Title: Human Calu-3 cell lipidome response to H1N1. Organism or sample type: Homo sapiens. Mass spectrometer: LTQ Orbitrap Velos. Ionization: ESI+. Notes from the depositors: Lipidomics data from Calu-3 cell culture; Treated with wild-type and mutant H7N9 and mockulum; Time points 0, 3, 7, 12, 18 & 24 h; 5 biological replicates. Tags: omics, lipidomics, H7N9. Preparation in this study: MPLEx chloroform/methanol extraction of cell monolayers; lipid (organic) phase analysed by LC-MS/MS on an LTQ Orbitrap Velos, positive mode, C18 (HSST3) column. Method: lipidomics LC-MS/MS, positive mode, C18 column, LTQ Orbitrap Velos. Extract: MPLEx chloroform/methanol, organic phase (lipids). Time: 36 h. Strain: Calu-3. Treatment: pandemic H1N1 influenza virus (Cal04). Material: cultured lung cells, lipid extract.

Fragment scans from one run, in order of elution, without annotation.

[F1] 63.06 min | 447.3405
mz, I(rel)
149.0673, 0.45
235.1179, 0.23
244.9771, 0.14
247.2095, 0.37
267.0521, 0.17
284.0230, 0.09
343.0871, 0.17
349.4048, 0.45
359.2321, 0.12
373.2753, 0.32
390.0084, 0.13
403.3838, 0.22
429.3985, 1.00
430.8518, 0.07

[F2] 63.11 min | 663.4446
mz, I(rel)
266.2421, 0.04
321.3919, 0.04
551.4161, 0.12
607.3632, 1.00
645.6242, 0.03

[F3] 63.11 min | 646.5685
mz, I(rel)
97.0995, 0.03
109.0995, 0.04
121.0991, 0.05
250.2497, 0.13
252.2649, 0.27
262.2491, 0.47
264.2648, 1.00
278.2803, 0.08
280.2606, 0.08
282.2742, 0.16
456.8619, 0.03
616.5911, 0.06
628.5906, 0.18

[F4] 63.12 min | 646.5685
mz, I(rel)
264.2273, 0.03
389.3364, 0.04
616.7091, 0.12
628.6465, 1.00
629.6459, 0.11

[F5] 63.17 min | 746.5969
mz, I(rel)
166.0658, 0.03
184.0760, 1.00
185.1218, 0.10
295.2668, 0.09
309.8669, 0.05
314.3422, 0.09
339.1975, 0.13
374.2784, 0.06
463.3783, 0.18
465.3589, 0.06
468.4096, 0.07
480.4537, 0.03
489.5141, 0.67
490.3079, 0.09
495.7272, 0.05
502.5684, 0.12
510.6122, 0.06
573.6183, 0.13
588.3485, 0.04
619.5402, 0.09
651.2235, 0.03
701.6707, 0.07
715.6821, 0.03
728.2379, 0.10

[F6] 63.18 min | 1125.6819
mz, I(rel)
243.3072, 0.06
323.9611, 0.11
324.7198, 0.08
423.7007, 0.08
440.7495, 0.18
473.0763, 0.17
500.2144, 0.05
522.3932, 0.34
523.7078, 0.18
524.5149, 0.09
540.0248, 0.07
549.2681, 0.14
564.2170, 0.10
567.6021, 0.06
612.8784, 0.10
641.6531, 0.06
648.7949, 0.32
705.6139, 0.18
754.9757, 0.07
787.5205, 0.43
823.1342, 0.13
869.9393, 0.16
875.8120, 0.05
888.4329, 0.08
930.0148, 0.10
937.8503, 0.09
952.9963, 0.07
984.9243, 0.29
1010.9435, 0.09
1037.7194, 0.25
1067.7161, 0.19
1077.1466, 0.10
1084.1642, 0.19
1093.9503, 0.15
1108.0710, 1.00
1110.0922, 0.11

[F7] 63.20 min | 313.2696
mz, I(rel)
95.0843, 0.13
97.0999, 0.04
103.0739, 0.02
109.0997, 0.09
111.1152, 0.01
117.0890, 0.01
123.1152, 0.05
125.1307, 0.01
137.1304, 0.02
151.1461, 0.01
221.2230, 0.01
239.2332, 0.04
257.2437, 0.14
313.2691, 1.00

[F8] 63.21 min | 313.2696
mz, I(rel)
81.0824, 0.11
83.0376, 0.14
95.0627, 0.16
109.0898, 0.20
111.1193, 0.06
123.0350, 0.15
125.0704, 0.06
137.1295, 0.12
139.1255, 0.04
151.0728, 0.09
221.2413, 0.16
239.2131, 0.89
257.1941, 1.00

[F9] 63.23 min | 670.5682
mz, I(rel)
283.1848, 0.07
284.3156, 0.08
311.3364, 0.08
312.3151, 0.04
313.3900, 0.04
385.3573, 0.19
386.2704, 0.04
414.3627, 0.04
456.2379, 0.04
492.3121, 0.04
558.3814, 0.03
610.4093, 0.05
612.3510, 0.04
626.5984, 0.03
634.3512, 0.03
635.0453, 0.03
652.6205, 1.00
653.4409, 0.18
654.2815, 0.07

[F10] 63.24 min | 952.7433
mz, I(rel)
310.0959, 0.04
383.2251, 0.17
399.3835, 0.11
439.3984, 0.07
465.2749, 0.03
467.3640, 0.28
483.5280, 0.07
490.4092, 0.09
546.5081, 0.08
608.5068, 0.04
622.8046, 0.09
623.5702, 0.06
624.6534, 0.04
637.3678, 0.05
679.6487, 0.07
691.7278, 0.03
707.4503, 0.15
711.6030, 0.04
734.7533, 0.16
736.6749, 0.06
738.3083, 0.03
752.6331, 0.25
758.6039, 0.05
770.6970, 0.03
889.5665, 0.05
892.5935, 0.13
893.7039, 0.11
894.7736, 1.00
895.6913, 0.03
903.2505, 0.06
934.7708, 0.21
935.6771, 0.09

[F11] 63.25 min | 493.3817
mz, I(rel)
93.0687, 0.05
95.0844, 0.21
97.1000, 0.11
107.0842, 0.04
109.0998, 1.00
111.0791, 0.04
111.1155, 0.05
119.0840, 0.08
121.0996, 0.14
123.1153, 0.05
135.1150, 0.15
137.0943, 0.06
149.1304, 0.07
155.1046, 0.28
173.1148, 0.07
247.2387, 0.05
265.2490, 0.12
493.3819, 0.45

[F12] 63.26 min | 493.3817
mz, I(rel)
111.1347, 0.05
119.0363, 0.11
125.1219, 0.07
135.1587, 0.06
137.1286, 0.08
139.1405, 0.05
149.1336, 0.10
155.1241, 0.73
191.2391, 0.06
205.2192, 0.04
223.2519, 0.03
229.1578, 0.11
247.2275, 0.17
265.2227, 1.00
275.2642, 0.03
321.3768, 0.23
367.3149, 0.23
401.4525, 0.08
419.4546, 0.15
439.4700, 0.06
475.5042, 0.09

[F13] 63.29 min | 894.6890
mz, I(rel)
95.0844, 0.03
98.0951, 1.00
109.0997, 0.23
120.9644, 0.05
124.9979, 0.04
137.0959, 0.03
155.1040, 0.08
184.0703, 0.94
185.0745, 0.11
207.9947, 0.28
306.0018, 0.12
383.2376, 0.10
465.3510, 0.04
467.3663, 0.22
687.6196, 0.07
709.5986, 0.05

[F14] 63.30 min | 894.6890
mz, I(rel)
184.0954, 0.31
207.9568, 0.20
306.0380, 0.26
383.3636, 0.08
399.2675, 0.34
462.3811, 0.10
467.3583, 1.00
483.5317, 0.21
490.4528, 0.59
492.4073, 0.31
493.5690, 0.12
589.5801, 0.12
590.8452, 0.11
612.3578, 0.11
623.7340, 0.11
637.5685, 0.26
639.6846, 0.08
654.3996, 0.08
687.8069, 0.51
707.8429, 0.14
709.6846, 0.66
711.6288, 0.13
736.8121, 0.18
752.6826, 0.22
773.9684, 0.09
779.3204, 0.12
796.7488, 0.30
807.7639, 0.61
809.7733, 0.17
812.8041, 0.08
834.6163, 0.56
835.6460, 0.60
836.7559, 0.14
849.0238, 0.10
876.9003, 0.46
894.7020, 0.84

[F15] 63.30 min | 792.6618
mz, I(rel)
95.0843, 0.11
97.1000, 0.05
109.0998, 0.33
121.0995, 0.08
124.9981, 0.06
135.1149, 0.08
146.9799, 0.03
155.1045, 0.10
184.0706, 1.00
185.0743, 0.15
186.0750, 0.09
264.2648, 0.05
265.2484, 0.08
493.3819, 0.21
603.5247, 0.07

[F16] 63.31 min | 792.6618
mz, I(rel)
183.9974, 0.04
264.3001, 0.12
493.3616, 1.00
603.6030, 0.21
612.6123, 0.31
614.7163, 0.05
630.6907, 0.08
733.6101, 0.12
775.6221, 0.04

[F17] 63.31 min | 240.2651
mz, I(rel)
57.0718, 0.04
85.1019, 0.06
86.0671, 0.08
97.0423, 0.60
122.0088, 0.04
123.1576, 0.06
128.0948, 0.07
132.9840, 0.09
138.1164, 0.04
148.0467, 0.06
152.9528, 0.05
154.0203, 0.11
179.0777, 0.03
181.0869, 0.34
194.1652, 0.13
198.0638, 0.10
204.1202, 0.11
212.1410, 0.16
222.1331, 1.00
223.1324, 0.29

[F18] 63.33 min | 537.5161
mz, I(rel)
95.0843, 0.38
97.0999, 0.23
99.1155, 0.12
109.0997, 0.31
111.1153, 0.08
113.1310, 0.08
123.1151, 0.18
125.1303, 0.03
127.1461, 0.05
136.9813, 0.02
137.1306, 0.08
141.1614, 0.02
151.1466, 0.03
165.1605, 0.03
208.9284, 0.02
221.2240, 0.06
239.2331, 0.32
257.2427, 0.09
258.9870, 0.02
278.1422, 0.02
282.0572, 0.02
282.2761, 0.05
297.2740, 0.23
299.2999, 0.02
300.0576, 0.03
537.5162, 1.00

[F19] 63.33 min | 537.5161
mz, I(rel)
99.0720, 0.07
113.0520, 0.10
125.1266, 0.03
127.1186, 0.12
137.1491, 0.04
141.0604, 0.18
151.0818, 0.04
155.0926, 0.19
165.0985, 0.03
169.0900, 0.14
183.1557, 0.08
225.1852, 0.34
239.1463, 0.17
257.1820, 0.06
263.2243, 0.24
281.2111, 1.00
282.1350, 0.04
297.2628, 0.29
519.9487, 0.14

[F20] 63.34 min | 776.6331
mz, I(rel)
183.9930, 1.00
185.0851, 0.25
186.0573, 0.11
591.6713, 0.04
776.6223, 0.06

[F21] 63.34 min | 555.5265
mz, I(rel)
162.1580, 0.08
192.1135, 0.09
238.7519, 0.06
239.9167, 0.13
248.1028, 0.04
253.2085, 0.18
255.2728, 0.15
261.1979, 0.16
311.2744, 0.16
325.2770, 0.07
337.8618, 0.12
341.2689, 0.09
355.1751, 0.05
380.7071, 0.07
414.3557, 0.14
416.9017, 0.25
431.2985, 0.13
450.5525, 0.15
452.6973, 0.06
460.2910, 0.11
467.5491, 0.28
471.5432, 0.09
473.1059, 0.24
494.5303, 0.14
495.4030, 0.26
497.6076, 0.26
499.3236, 0.10
524.8155, 0.13
525.5621, 0.06
537.6324, 0.92
538.6429, 1.00
542.4025, 0.04
553.0345, 0.05
553.6938, 0.05

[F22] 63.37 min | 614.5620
mz, I(rel)
99.8886, 0.04
102.0503, 0.05
105.0682, 0.05
146.0668, 0.06
169.1823, 0.05
212.0728, 0.07
264.2641, 1.00
318.0179, 0.05
369.0950, 0.05
481.4199, 0.05
555.4220, 0.07

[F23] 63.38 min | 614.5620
mz, I(rel)
264.1973, 1.00
354.1921, 0.03
372.2909, 0.05
373.4238, 0.06
374.6817, 0.03
596.4016, 0.04

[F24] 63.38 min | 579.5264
mz, I(rel)
95.0843, 0.42
97.0999, 0.17
109.0997, 0.30
111.1153, 0.09
123.1151, 0.18
125.1306, 0.03
137.1305, 0.09
151.1459, 0.04
165.1609, 0.02
221.2230, 0.02
239.2332, 0.12
249.2539, 0.03
267.2642, 0.08
579.5252, 1.00

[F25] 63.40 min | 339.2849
mz, I(rel)
93.0688, 0.17
95.0844, 0.55
97.0637, 0.08
97.1000, 0.41
99.0794, 0.02
107.0842, 0.20
109.0998, 0.34
111.0791, 0.09
111.1155, 0.16
121.0996, 0.45
123.1152, 0.13
125.0944, 0.07
125.1309, 0.02
135.1150, 0.38
137.1306, 0.04
139.1099, 0.07
149.1304, 0.21
151.1460, 0.03
153.1253, 0.05
163.1458, 0.09
165.1614, 0.03
167.1407, 0.03
177.1615, 0.04
181.1557, 0.02
191.1772, 0.03
247.2383, 0.07
265.2489, 0.09
339.2847, 1.00

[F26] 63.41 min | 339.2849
mz, I(rel)
95.0499, 0.09
121.1103, 0.14
135.1608, 0.23
149.1912, 0.11
151.1882, 0.04
153.1993, 0.04
163.1426, 0.12
167.2025, 0.07
177.1849, 0.05
181.1135, 0.04
191.1280, 0.06
223.2484, 0.03
247.2388, 0.35
265.2971, 1.00
266.3058, 0.03

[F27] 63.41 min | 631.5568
mz, I(rel)
95.0844, 0.08
97.1000, 0.04
105.0688, 0.04
109.0999, 0.05
119.0841, 0.06
121.0996, 0.11
131.0837, 0.05
133.0994, 0.10
135.1150, 0.08
145.0993, 0.04
147.1148, 0.05
161.1303, 0.04
175.1457, 0.04
185.1301, 0.03
189.1610, 0.08
191.1764, 0.04
201.1607, 0.04
203.1765, 0.32
205.1918, 0.05
213.1608, 0.04
215.1763, 0.05
217.1920, 0.26
231.2074, 0.06
264.2649, 0.09
265.2686, 0.04
282.2755, 0.03
287.2692, 0.05
297.2537, 0.25
315.2639, 1.00
333.2743, 0.10
371.2904, 0.04
389.2997, 0.26
391.3150, 0.07
539.5119, 0.05
613.5480, 0.03
631.5508, 0.24

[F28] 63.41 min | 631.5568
mz, I(rel)
203.1371, 0.06
217.1627, 0.06
231.1827, 0.03
297.2386, 0.14
299.2917, 0.04
315.2772, 0.47
333.2927, 0.04
371.3910, 0.05
389.3360, 0.40
391.3374, 1.00
539.5703, 0.05
613.5883, 0.67

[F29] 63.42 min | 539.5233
mz, I(rel)
95.0843, 0.30
97.0999, 0.13
99.1157, 0.09
105.8946, 0.04
109.1000, 0.12
111.1158, 0.07
123.1155, 0.15
124.1190, 0.07
151.1508, 0.04
239.2339, 0.10
240.2363, 0.24
257.2433, 0.07
281.3356, 0.05
295.7298, 0.05
298.2769, 0.10
299.2820, 0.11
331.9540, 0.05
378.1668, 0.05
462.3242, 0.05
512.8612, 0.04
539.5216, 1.00

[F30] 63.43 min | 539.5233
mz, I(rel)
99.1144, 0.04
113.1122, 0.20
123.1315, 0.06
124.1496, 0.09
127.1338, 0.19
128.1092, 0.20
129.0180, 0.05
137.0521, 0.12
142.1454, 0.18
154.0686, 0.04
155.1854, 0.11
156.1739, 0.23
163.8176, 0.06
169.1971, 0.20
184.1044, 0.07
189.1142, 0.10
207.2303, 0.04
225.2732, 0.29
226.2087, 0.32
240.2069, 0.14
255.2147, 0.07
263.2381, 0.45
264.3091, 0.47
265.2967, 0.13
281.2062, 0.71
282.3004, 1.00
283.3406, 0.57
297.2798, 0.17
298.1862, 0.04
299.3077, 0.41
310.3788, 0.06
353.9270, 0.04
359.3642, 0.08
421.0235, 0.05
503.5760, 0.08
521.8074, 0.19

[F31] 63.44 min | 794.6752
mz, I(rel)
184.0708, 0.08
252.2654, 0.12
264.2650, 1.00
282.2754, 0.12
616.6305, 0.04

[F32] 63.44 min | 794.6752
mz, I(rel)
264.2435, 0.49
368.4294, 0.03
602.7415, 0.04
614.6412, 1.00
616.6995, 0.13
632.6606, 0.33

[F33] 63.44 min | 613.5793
mz, I(rel)
135.8597, 0.06
145.1578, 0.23
165.0616, 0.22
175.1141, 0.09
187.0537, 0.08
200.9495, 0.11
215.1526, 0.14
225.1834, 0.18
239.1305, 0.17
247.1941, 0.06
264.2602, 0.31
265.1597, 0.11
281.3071, 0.69
284.9315, 0.12
297.3192, 1.00
311.3675, 0.17
313.3822, 0.12
315.2916, 0.06
355.9481, 0.30
357.2071, 0.27
358.1972, 0.55
359.4417, 0.07
371.3538, 0.43
373.3471, 0.18
390.3489, 0.06
431.4890, 0.07
453.3846, 0.14
500.8276, 0.08
536.9599, 0.07
553.3676, 0.11
558.1210, 0.17
558.8936, 0.06
590.8534, 0.05
595.1448, 0.07
596.8845, 0.14
610.5369, 0.08

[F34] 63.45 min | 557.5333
mz, I(rel)
113.0434, 0.14
192.8915, 0.08
234.1254, 0.09
337.2694, 0.50
351.2231, 0.37
368.1799, 0.53
400.3827, 0.33
419.8807, 0.23
431.3871, 0.73
442.4720, 0.21
459.2944, 0.36
498.2677, 0.42
513.4688, 0.32
522.6295, 0.14
539.3199, 1.00

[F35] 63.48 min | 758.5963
mz, I(rel)
266.3011, 0.03
281.0308, 0.08
339.2973, 0.09
364.2663, 0.79
367.3446, 0.27
392.2820, 1.00
392.9177, 0.04
395.3701, 0.31
420.3313, 0.48
429.0790, 0.05
503.1171, 0.08
617.6105, 0.05
740.6078, 0.33

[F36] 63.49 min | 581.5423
mz, I(rel)
95.0844, 1.00
96.0877, 0.25
97.1000, 0.82
98.1032, 0.07
109.0998, 0.68
110.1031, 0.14
111.1154, 0.41
112.1192, 0.03
123.1151, 0.38
124.1187, 0.12
125.1309, 0.10
137.1308, 0.16
138.1339, 0.06
151.1460, 0.07
165.1611, 0.05
221.2235, 0.05
239.2330, 0.38
240.2368, 0.11
249.2563, 0.04
257.2446, 0.09
267.2650, 0.11
268.2668, 0.05
313.2690, 0.42
487.1143, 0.03
505.1178, 0.03
525.0871, 0.04

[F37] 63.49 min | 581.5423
mz, I(rel)
239.2194, 0.18
240.2822, 0.07
267.3214, 0.12
268.2505, 0.13
313.2955, 0.70
563.5751, 1.00

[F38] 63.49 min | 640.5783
mz, I(rel)
160.1971, 0.13
200.9046, 0.13
221.0418, 0.05
233.2888, 0.12
241.2868, 0.10
247.9273, 0.16
283.2052, 0.23
306.2002, 0.06
308.2381, 0.21
310.0143, 0.07
312.8716, 0.08
327.2483, 0.08
345.2724, 0.36
366.3309, 0.08
378.2167, 0.11
387.4083, 0.60
388.3771, 0.39
398.2977, 0.26
401.7690, 0.17
415.3784, 1.00
416.4415, 0.27
467.2389, 0.09
468.4531, 0.13
517.4803, 0.09
523.2775, 0.11
543.3792, 0.15
581.5174, 0.10
585.3588, 0.23
618.2360, 0.08

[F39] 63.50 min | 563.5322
mz, I(rel)
121.1611, 0.04
123.1454, 0.08
135.0501, 0.10
137.1394, 0.08
149.0989, 0.11
151.0702, 0.05
163.1588, 0.09
165.1964, 0.05
177.1847, 0.07
179.2074, 0.05
191.1183, 0.07
193.2075, 0.04
205.2163, 0.07
207.2204, 0.04
219.1560, 0.07
233.2167, 0.04
289.2788, 0.46
297.2138, 0.08
307.2715, 1.00
544.7458, 0.05

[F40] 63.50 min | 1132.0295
mz, I(rel)
280.0292, 0.34
388.0760, 0.39
398.1340, 0.33
454.9413, 0.24
495.4593, 0.27
497.0217, 0.36
533.7222, 0.23
538.5040, 0.26
624.3936, 0.36
642.2035, 0.18
663.6223, 0.25
673.5277, 0.22
688.3680, 0.32
737.5851, 0.20
765.1924, 0.21
841.7299, 0.38
871.4979, 0.20
889.9215, 0.62
899.2375, 0.21
916.1484, 0.34
938.3293, 0.19
948.8976, 0.30
953.6604, 0.19
970.5946, 0.53
993.4357, 0.26
998.1124, 0.55
1034.2316, 0.62
1054.6047, 0.22
1072.6637, 0.65
1075.9979, 0.51
1089.7445, 0.66
1096.1066, 0.37
1096.9038, 0.71
1101.3396, 0.29
1114.1536, 0.80
1115.9117, 1.00
